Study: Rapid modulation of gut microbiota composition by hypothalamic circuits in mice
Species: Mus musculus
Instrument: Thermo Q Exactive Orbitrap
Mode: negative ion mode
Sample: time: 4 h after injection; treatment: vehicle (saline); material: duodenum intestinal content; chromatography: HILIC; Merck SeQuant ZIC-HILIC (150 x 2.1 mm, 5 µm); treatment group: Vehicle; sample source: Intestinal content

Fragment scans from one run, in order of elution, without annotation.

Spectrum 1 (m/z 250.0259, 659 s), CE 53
#Ion m/z;Intensity
79.9577;100
80.9572;12
91.9900;3
124.0088;19
125.0130;12

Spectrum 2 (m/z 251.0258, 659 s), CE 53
#Ion m/z;Intensity
79.9578;100
81.9537;84
81.9613;11
124.0088;31
126.0048;31

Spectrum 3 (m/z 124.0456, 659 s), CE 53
#Ion m/z;Intensity
79.9578;100

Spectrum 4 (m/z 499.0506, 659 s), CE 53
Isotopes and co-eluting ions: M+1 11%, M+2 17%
#Ion m/z;Intensity
77.9628;2
79.9578;100
80.8953;3
81.9537;35
91.9928;16
124.0089;56
126.0047;11
126.0128;3
165.0849;3
341.1279;3

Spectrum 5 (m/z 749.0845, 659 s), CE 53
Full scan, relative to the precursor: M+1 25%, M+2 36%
#Ion m/z;Intensity
79.9578;100
91.9886;8
91.9947;4
124.0089;95
239.7517;2
432.8036;2
499.0504;3
660.5040;3

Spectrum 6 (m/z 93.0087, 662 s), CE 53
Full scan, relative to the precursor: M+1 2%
#Ion m/z;Intensity
50.9479;67
55.1212;67
71.3772;74
93.0102;100

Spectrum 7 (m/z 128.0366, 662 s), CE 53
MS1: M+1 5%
#Ion m/z;Intensity
68.6949;8
76.5552;7
83.9577;13
124.9968;8
128.0368;100

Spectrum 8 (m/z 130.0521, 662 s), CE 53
#Ion m/z;Intensity
91.9906;20
128.0369;54
130.0521;100

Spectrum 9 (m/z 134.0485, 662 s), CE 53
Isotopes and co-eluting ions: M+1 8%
#Ion m/z;Intensity
65.0146;24
88.0134;13
91.9896;22
92.0263;31
107.0377;47
116.0084;42
134.0490;100

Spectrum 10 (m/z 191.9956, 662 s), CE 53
#Ion m/z;Intensity
54.9430;6
79.9578;100
86.9951;6
89.0570;8
91.9920;9
93.0892;8
124.0087;40

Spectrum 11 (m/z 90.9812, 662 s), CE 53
#Ion m/z;Intensity
59.9568;80
78.8140;100

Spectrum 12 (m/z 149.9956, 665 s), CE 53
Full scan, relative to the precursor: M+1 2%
#Ion m/z;Intensity
51.8055;100
55.4757;82
72.3602;93
80.7141;92

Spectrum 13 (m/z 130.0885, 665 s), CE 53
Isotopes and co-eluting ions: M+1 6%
#Ion m/z;Intensity
78.8950;16
128.0370;34
130.0887;100

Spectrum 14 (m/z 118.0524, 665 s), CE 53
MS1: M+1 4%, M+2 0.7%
#Ion m/z;Intensity
72.0093;46
74.0250;100
118.0525;29

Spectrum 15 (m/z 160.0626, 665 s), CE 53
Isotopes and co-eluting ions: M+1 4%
#Ion m/z;Intensity
61.0622;29
70.0238;30
91.9897;51
109.9510;29
116.0729;100
142.0522;47
160.0631;63

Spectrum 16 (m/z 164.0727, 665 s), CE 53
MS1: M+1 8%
#Ion m/z;Intensity
72.0092;72
78.8782;67
88.1088;56
91.9900;79
122.8792;61
141.0978;73
147.0469;99
150.9301;55
164.0725;100

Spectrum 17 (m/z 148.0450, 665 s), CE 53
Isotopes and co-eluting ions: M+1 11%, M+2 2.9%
#Ion m/z;Intensity
51.6668;37
53.6967;34
59.7707;39
61.9176;40
91.9899;100
91.9950;48

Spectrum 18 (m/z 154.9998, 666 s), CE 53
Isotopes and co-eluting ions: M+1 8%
#Ion m/z;Intensity
55.0189;100
91.9891;23
105.8665;22
110.0518;26

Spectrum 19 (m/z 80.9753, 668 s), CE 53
#Ion m/z;Intensity
59.4196;80
62.9759;76
66.4939;74
68.8177;100

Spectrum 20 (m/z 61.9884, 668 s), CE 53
#Ion m/z;Intensity
61.9883;100

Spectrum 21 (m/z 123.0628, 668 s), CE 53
#Ion m/z;Intensity
75.0131;58
76.9708;3
77.0288;100
123.0630;39

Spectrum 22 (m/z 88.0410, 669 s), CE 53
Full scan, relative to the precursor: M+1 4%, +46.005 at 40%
#Ion m/z;Intensity
66.4485;3
88.0411;100

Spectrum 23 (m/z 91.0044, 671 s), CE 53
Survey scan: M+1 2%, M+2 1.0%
#Ion m/z;Intensity
57.2434;93
60.4567;90
64.8640;83
65.7628;88
69.6527;93
71.2396;84
71.5504;100

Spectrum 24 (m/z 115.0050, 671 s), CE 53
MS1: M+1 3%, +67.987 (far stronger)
#Ion m/z;Intensity
53.6888;35
55.0690;38
55.1075;38
71.0141;100
83.6777;40
99.5752;42

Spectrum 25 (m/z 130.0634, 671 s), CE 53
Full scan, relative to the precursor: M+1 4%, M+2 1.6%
#Ion m/z;Intensity
88.0411;100

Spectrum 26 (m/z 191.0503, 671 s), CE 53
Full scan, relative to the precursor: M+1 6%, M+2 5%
#Ion m/z;Intensity
67.4399;21
70.4534;21
70.9216;22
91.9907;67
113.0735;100
137.3315;23
149.4459;23

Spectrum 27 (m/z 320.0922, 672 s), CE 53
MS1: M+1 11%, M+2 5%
#Ion m/z;Intensity
74.0251;46
91.9916;93
155.8299;51
166.0359;46
320.0918;100

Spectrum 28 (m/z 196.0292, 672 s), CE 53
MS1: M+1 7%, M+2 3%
#Ion m/z;Intensity
79.9578;100
80.9657;30
91.9938;6
124.0092;21
166.0191;11
183.1775;5

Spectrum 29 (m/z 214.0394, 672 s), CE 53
#Ion m/z;Intensity
72.0094;41
74.0250;100
88.0412;87
118.0525;77

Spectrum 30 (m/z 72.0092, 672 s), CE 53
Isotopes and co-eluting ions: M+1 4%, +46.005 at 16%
#Ion m/z;Intensity
50.8384;100

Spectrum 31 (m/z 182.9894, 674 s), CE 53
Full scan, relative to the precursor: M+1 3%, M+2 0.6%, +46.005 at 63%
#Ion m/z;Intensity
68.9958;100
112.9871;24

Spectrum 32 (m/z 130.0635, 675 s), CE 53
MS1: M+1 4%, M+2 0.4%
#Ion m/z;Intensity
88.0411;55
89.0444;100
91.9934;3
98.3517;2
105.4752;2

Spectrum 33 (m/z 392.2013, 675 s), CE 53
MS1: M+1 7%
#Ion m/z;Intensity
88.0411;100
91.9933;3
130.0637;8

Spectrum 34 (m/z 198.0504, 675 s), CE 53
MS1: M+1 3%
#Ion m/z;Intensity
78.9603;9
88.0411;100
91.9899;13
130.0151;14

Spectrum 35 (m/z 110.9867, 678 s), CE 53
#Ion m/z;Intensity
78.9594;100

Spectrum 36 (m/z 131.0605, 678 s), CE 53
#Ion m/z;Intensity
88.0411;59
89.0444;100

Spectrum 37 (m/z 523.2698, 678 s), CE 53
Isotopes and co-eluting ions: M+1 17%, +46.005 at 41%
#Ion m/z;Intensity
54.9125;2
88.0411;100
91.9909;3
130.0634;9
142.8238;3
261.1322;3
277.2036;3
316.3849;3
324.4034;3

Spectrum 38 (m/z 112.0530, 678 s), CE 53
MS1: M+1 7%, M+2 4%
#Ion m/z;Intensity
72.9928;7
78.9594;30
87.0128;8
97.0293;14
112.0531;100

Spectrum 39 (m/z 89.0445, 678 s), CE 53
#Ion m/z;Intensity
62.9267;57
69.0675;47
71.0139;100
87.0095;67

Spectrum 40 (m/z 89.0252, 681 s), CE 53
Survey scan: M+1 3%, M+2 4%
#Ion m/z;Intensity
62.0588;2
71.0140;3
87.0092;2
89.0251;100

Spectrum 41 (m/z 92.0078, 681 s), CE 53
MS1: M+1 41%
#Ion m/z;Intensity
50.2983;79
50.5207;95
51.7837;75
57.7455;95
58.6440;96
58.8027;84
62.9462;82
75.5921;94
82.9060;100

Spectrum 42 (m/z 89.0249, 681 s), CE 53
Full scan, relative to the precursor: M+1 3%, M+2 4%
#Ion m/z;Intensity
51.5950;1
53.8969;1
71.0138;3
89.0251;100

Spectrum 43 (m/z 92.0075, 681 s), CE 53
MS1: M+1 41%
#Ion m/z;Intensity
53.3810;81
54.3126;91
62.3312;100
70.7730;88

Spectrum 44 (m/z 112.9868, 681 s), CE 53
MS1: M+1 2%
#Ion m/z;Intensity
68.9959;100
78.9596;3
80.9639;14
112.9870;4

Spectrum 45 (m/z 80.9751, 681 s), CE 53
#Ion m/z;Intensity
50.9725;100
60.3449;78
63.7206;100
67.8691;89
71.5062;89

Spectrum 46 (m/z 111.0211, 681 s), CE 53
#Ion m/z;Intensity
78.9594;100

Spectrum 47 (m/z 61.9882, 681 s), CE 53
#Ion m/z;Intensity
61.9884;100

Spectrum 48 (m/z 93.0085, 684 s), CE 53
#Ion m/z;Intensity
50.0735;48
72.0321;59
93.0106;100

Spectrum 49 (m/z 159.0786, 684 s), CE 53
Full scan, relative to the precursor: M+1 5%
#Ion m/z;Intensity
60.0798;9
87.0570;25
88.0411;79
91.9905;21
98.0624;15
115.0891;39
143.8328;11
159.0790;100

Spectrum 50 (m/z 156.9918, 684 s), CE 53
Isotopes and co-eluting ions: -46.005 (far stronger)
#Ion m/z;Intensity
78.9594;100
79.9538;2
90.5597;2
110.9866;7
119.4644;2

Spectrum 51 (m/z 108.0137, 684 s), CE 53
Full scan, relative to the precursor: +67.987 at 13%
#Ion m/z;Intensity
63.9625;100
64.9702;6
108.0138;2

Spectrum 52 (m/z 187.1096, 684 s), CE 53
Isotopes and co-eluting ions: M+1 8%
#Ion m/z;Intensity
80.1079;20
91.9922;44
114.1198;28
116.0014;22
145.0993;100
187.1101;62

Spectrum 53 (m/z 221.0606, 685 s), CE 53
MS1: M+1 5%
#Ion m/z;Intensity
52.1262;52
60.7257;69
65.1513;64
68.0380;61
68.1320;67
71.1734;60
91.9934;100
104.1764;71
124.7748;68

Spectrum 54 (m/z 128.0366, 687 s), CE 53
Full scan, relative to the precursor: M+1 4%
#Ion m/z;Intensity
68.9991;8
91.9890;11
91.9942;11
128.0367;100

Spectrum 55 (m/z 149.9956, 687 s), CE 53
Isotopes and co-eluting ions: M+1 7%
#Ion m/z;Intensity
59.5810;54
70.1127;51
75.6970;48
80.0145;54
91.9901;100
93.3344;53
149.9958;66

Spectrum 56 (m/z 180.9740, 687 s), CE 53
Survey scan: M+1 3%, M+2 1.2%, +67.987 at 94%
#Ion m/z;Intensity
84.9916;5
91.9893;2
91.9944;2
112.9871;100

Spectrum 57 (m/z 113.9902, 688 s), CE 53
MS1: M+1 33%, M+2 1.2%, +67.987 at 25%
#Ion m/z;Intensity
79.4000;21
81.6690;25
91.3016;17
91.9914;100
104.9710;19
108.2182;19
108.6940;19
111.6695;20
112.1468;19

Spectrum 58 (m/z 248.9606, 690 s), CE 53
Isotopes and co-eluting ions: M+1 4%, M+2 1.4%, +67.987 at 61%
#Ion m/z;Intensity
66.9539;44
112.9866;73
113.9903;100
115.8549;54
119.9901;53
222.1160;66

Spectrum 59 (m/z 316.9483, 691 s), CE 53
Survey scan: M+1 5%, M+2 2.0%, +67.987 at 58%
#Ion m/z;Intensity
85.0299;32
85.0521;41
91.9921;39
112.9871;100
113.9906;99

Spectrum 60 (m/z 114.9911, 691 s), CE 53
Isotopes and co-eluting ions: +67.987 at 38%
#Ion m/z;Intensity
54.3507;80
54.7383;72
59.2884;91
61.5165;73
65.6666;90
70.8811;96
75.9756;100
